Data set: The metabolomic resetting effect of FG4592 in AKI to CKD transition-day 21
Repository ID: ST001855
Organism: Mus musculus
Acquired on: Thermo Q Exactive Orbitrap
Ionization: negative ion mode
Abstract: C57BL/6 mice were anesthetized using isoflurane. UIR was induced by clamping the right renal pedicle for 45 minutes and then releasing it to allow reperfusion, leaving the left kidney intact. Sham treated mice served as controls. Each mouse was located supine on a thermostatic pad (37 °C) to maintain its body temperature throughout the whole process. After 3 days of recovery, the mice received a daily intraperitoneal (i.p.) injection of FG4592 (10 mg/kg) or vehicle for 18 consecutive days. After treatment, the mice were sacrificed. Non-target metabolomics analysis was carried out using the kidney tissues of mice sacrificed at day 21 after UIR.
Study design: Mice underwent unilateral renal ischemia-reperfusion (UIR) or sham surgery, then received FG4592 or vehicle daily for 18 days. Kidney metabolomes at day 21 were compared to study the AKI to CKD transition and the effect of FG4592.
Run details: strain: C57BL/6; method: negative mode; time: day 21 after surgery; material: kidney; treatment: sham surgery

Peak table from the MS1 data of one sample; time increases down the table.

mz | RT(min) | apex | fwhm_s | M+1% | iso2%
165.030 | 1.78 | 2.7e4 | 22 | - | -
155.045 | 1.80 | 6.4e5 | 6 | - | -
201.087 | 1.80 | 5.7e5 | 11 | - | -
249.091 | 1.80 | 5.2e5 | 5 | - | -
143.081 | 1.80 | 4.2e5 | 5 | - | -
187.024 | 1.80 | 4.2e5 | 6 | - | -
109.039 | 1.80 | 3.9e5 | 6 | - | -
245.114 | 1.80 | 3.9e5 | 6 | 10 | -
215.103 | 1.80 | 3.9e5 | 4 | - | -
345.142 | 1.80 | 3.2e5 | 6 | - | -
208.985 | 1.80 | 2.4e5 | 6 | - | -
99.007 | 1.80 | 2.3e5 | 9 | - | -
175.024 | 1.80 | 2.2e5 | 6 | - | -
212.092 | 1.80 | 1.7e5 | 4 | - | -
111.007 | 1.80 | 1.7e5 | 9 | - | -
200.092 | 1.80 | 1.6e5 | 11 | - | -
112.986 | 1.80 | 1.3e5 | 8 | - | -
349.162 | 1.80 | 1.2e5 | 9 | - | -
144.011 | 1.80 | 1.2e5 | 4 | - | -
140.070 | 1.80 | 1.0e5 | 12 | - | -
186.076 | 1.80 | 8.2e4 | 8 | - | -
183.040 | 1.80 | 7.1e4 | 4 | - | -
96.008 | 1.80 | 3.8e4 | 25 | - | -
163.003 | 1.80 | 3.4e4 | 16 | - | -
269.213 | 1.80 | 3.0e4 | 16 | - | -
152.045 | 1.80 | 2.9e4 | 23 | - | -
124.050 | 1.80 | 2.8e4 | 15 | - | -
146.027 | 1.80 | 2.7e4 | 9 | - | -
234.044 | 1.80 | 2.7e4 | 11 | - | -
202.072 | 1.83 | 4.4e5 | 11 | - | -
117.054 | 1.83 | 2.4e5 | 9 | - | -
198.088 | 1.83 | 1.6e5 | 9 | - | -
123.019 | 1.83 | 3.3e4 | 24 | - | -
225.113 | 1.83 | 3.0e4 | 25 | - | -
308.045 | 1.83 | 2.8e4 | 17 | - | -
153.055 | 1.83 | 2.7e4 | 76 | - | -
290.946 | 1.83 | 2.6e4 | 9 | - | -
135.011 | 1.83 | 2.5e4 | 12 | - | -
146.081 | 1.85 | 5.7e5 | 6 | - | -
312.076 | 1.85 | 2.0e5 | 6 | - | -
115.002 | 1.85 | 8.1e4 | 41 | - | -
157.049 | 1.85 | 5.9e4 | 28 | - | -
160.006 | 1.88 | 3.3e5 | 9 | - | -
178.054 | 1.88 | 6.9e4 | 5 | - | -
254.016 | 1.88 | 4.2e4 | 14 | - | -
271.142 | 1.88 | 3.3e4 | 8 | - | -
272.162 | 1.88 | 2.7e4 | 10 | - | -
325.017 | 1.91 | 3.3e5 | 9 | 12 | -
195.033 | 1.91 | 2.2e5 | 6 | - | -
187.060 | 1.91 | 9.9e4 | 15 | - | -
116.016 | 1.91 | 8.9e4 | 6 | - | -
305.019 | 1.91 | 4.7e4 | 8 | - | -
210.088 | 1.91 | 4.0e4 | 6 | - | -
154.013 | 1.91 | 2.7e4 | 11 | - | -
215.032 | 1.93 | 1.4e5 | 13 | - | -
185.081 | 1.93 | 1.2e5 | 8 | - | -
141.091 | 1.93 | 8.6e4 | 7 | - | -
274.178 | 1.93 | 6.0e4 | 6 | - | -
219.044 | 1.93 | 5.0e4 | 5 | - | -
221.081 | 1.93 | 3.9e4 | 27 | - | -
218.067 | 1.93 | 3.9e4 | 9 | - | -
239.077 | 1.96 | 5.1e5 | 5 | 8 | -
306.120 | 1.96 | 1.9e5 | 5 | - | -
186.040 | 1.96 | 1.6e5 | 6 | - | -
267.110 | 1.96 | 1.3e5 | 5 | - | -
285.085 | 1.96 | 7.2e4 | 4 | - | -
230.103 | 1.96 | 6.8e4 | 5 | - | -
99.044 | 1.96 | 5.4e4 | 25 | - | -
128.070 | 1.96 | 5.1e4 | 10 | - | -
184.993 | 1.96 | 3.4e4 | 5 | - | -
216.013 | 1.96 | 3.3e4 | 27 | - | -
154.946 | 1.96 | 2.9e4 | 9 | - | -
542.071 | 1.99 | 8.9e4 | 5 | - | -
138.030 | 1.99 | 3.5e4 | 19 | - | -
232.083 | 1.99 | 3.0e4 | 14 | - | -
155.009 | 1.99 | 2.8e4 | 11 | - | -
217.119 | 2.00 | 6.6e5 | 4 | - | -
162.022 | 2.00 | 4.6e5 | 5 | 12 | -
258.992 | 2.00 | 2.3e5 | 5 | - | -
260.024 | 2.00 | 1.8e5 | 4 | - | -
306.113 | 2.00 | 1.4e5 | 2 | - | -
158.081 | 2.01 | 4.4e5 | 164 | - | -
147.065 | 2.01 | 3.4e5 | 6 | - | -
223.021 | 2.01 | 2.5e5 | 3 | - | -
273.110 | 2.01 | 1.7e5 | 3 | - | -
192.033 | 2.01 | 1.4e5 | 5 | - | -
272.884 | 2.01 | 7.2e4 | 8 | - | -
179.034 | 2.01 | 3.0e4 | 13 | - | -
181.994 | 2.02 | 6.1e5 | 6 | - | -
235.082 | 2.02 | 6.6e4 | 3 | - | -
170.081 | 2.02 | 4.3e4 | 17 | - | -
442.053 | 2.04 | 4.6e5 | 4 | 33 | -
112.050 | 2.04 | 3.5e5 | 4 | - | -
181.036 | 2.04 | 3.4e5 | 4 | - | -
130.982 | 2.04 | 1.9e5 | 14 | - | -
215.092 | 2.04 | 1.1e5 | 5 | - | -
165.018 | 2.04 | 8.3e4 | 47 | - | -
183.990 | 2.04 | 4.4e4 | 3 | - | -
316.009 | 2.04 | 4.2e4 | 3 | - | -
197.092 | 2.04 | 3.8e4 | 9 | - | -
